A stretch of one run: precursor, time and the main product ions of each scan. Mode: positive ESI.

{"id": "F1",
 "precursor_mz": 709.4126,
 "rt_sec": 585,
 "peakList": {"171.1324": 21,"199.1649": 42,"227.1951": 17,"255.2291": 48,"337.1019": 30,"365.1371": 40,"366.1419": 18,"707.4023": 33,"707.5092": 18,"709.4097": 100}}

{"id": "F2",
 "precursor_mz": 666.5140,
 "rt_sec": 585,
 "peakList": {"109.0977": 13,"171.1360": 24,"199.1649": 78,"212.1678": 10,"227.1978": 38,"255.2256": 19,"365.1368": 45,"599.4265": 100,"600.4266": 43,"621.4280": 20}}

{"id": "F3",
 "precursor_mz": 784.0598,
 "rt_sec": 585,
 "peakList": {"117.0867": 50,"157.1189": 47,"175.1309": 100,"233.1736": 95,"291.2112": 30,"389.2460": 37,"447.2912": 35,"505.3316": 39,"563.3739": 32,"784.0598": 41}}

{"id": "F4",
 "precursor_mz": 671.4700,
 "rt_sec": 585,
 "peakList": {"162.1243": 4,"293.0837": 4,"337.1041": 4,"365.1331": 5,"513.3588": 4,"599.4344": 6,"600.4276": 18,"601.4343": 6,"623.3994": 4,"671.4711": 100}}

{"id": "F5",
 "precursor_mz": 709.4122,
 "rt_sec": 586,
 "peakList": {"199.1612": 4,"315.0389": 4,"337.1007": 5,"365.1310": 21,"366.1345": 6,"579.2717": 4,"653.3479": 9,"707.3928": 4,"707.4431": 4,"709.4116": 100}}

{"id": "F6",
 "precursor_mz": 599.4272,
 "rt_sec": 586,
 "peakList": {"109.0995": 11,"123.0806": 10,"135.1109": 10,"136.1140": 9,"149.1287": 10,"161.1421": 9,"317.1666": 12,"486.3380": 10,"597.4468": 14,"599.4219": 100}}

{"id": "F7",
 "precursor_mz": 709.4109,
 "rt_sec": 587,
 "peakList": {"167.1061": 7,"227.1977": 4,"365.1346": 19,"366.1310": 7,"579.2845": 7,"653.3387": 5,"706.4756": 4,"707.3868": 7,"707.4715": 10,"709.4101": 100}}

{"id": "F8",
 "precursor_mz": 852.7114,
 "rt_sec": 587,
 "peakList": {"133.0809": 7,"177.1059": 6,"283.2603": 100,"284.2608": 26,"307.2517": 5,"365.1342": 8,"483.3755": 5,"685.4312": 6,"849.4609": 5,"852.7159": 24}}

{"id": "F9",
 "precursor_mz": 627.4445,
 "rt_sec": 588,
 "peakList": {"105.0626": 7,"108.0845": 8,"123.0369": 7,"185.1277": 9,"232.1814": 6,"315.0893": 7,"624.4617": 9,"625.4412": 9,"625.5374": 7,"627.4455": 100}}

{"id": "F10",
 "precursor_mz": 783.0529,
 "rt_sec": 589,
 "peakList": {"115.0717": 26,"117.0866": 42,"157.1176": 26,"175.1310": 26,"233.1714": 45,"251.1840": 21,"389.2468": 23,"737.4921": 25,"779.4555": 58,"780.4584": 100}}

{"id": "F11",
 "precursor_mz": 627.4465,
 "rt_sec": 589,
 "peakList": {"107.0819": 10,"139.0848": 10,"151.1079": 11,"275.0505": 13,"302.2151": 9,"315.2332": 10,"325.1956": 13,"625.4445": 16,"625.5029": 12,"627.4415": 100}}

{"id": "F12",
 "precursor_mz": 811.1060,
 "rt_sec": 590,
 "peakList": {"117.0879": 45,"175.1269": 28,"233.1729": 46,"283.2617": 88,"291.2144": 24,"302.2138": 25,"407.2970": 31,"563.3729": 21,"621.4071": 20,"808.6866": 100}}

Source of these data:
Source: Homo sapiens
MS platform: maXis
Study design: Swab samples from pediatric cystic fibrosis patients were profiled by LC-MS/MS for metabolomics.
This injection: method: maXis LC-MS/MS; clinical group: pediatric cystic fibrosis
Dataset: Pediatric CF samples
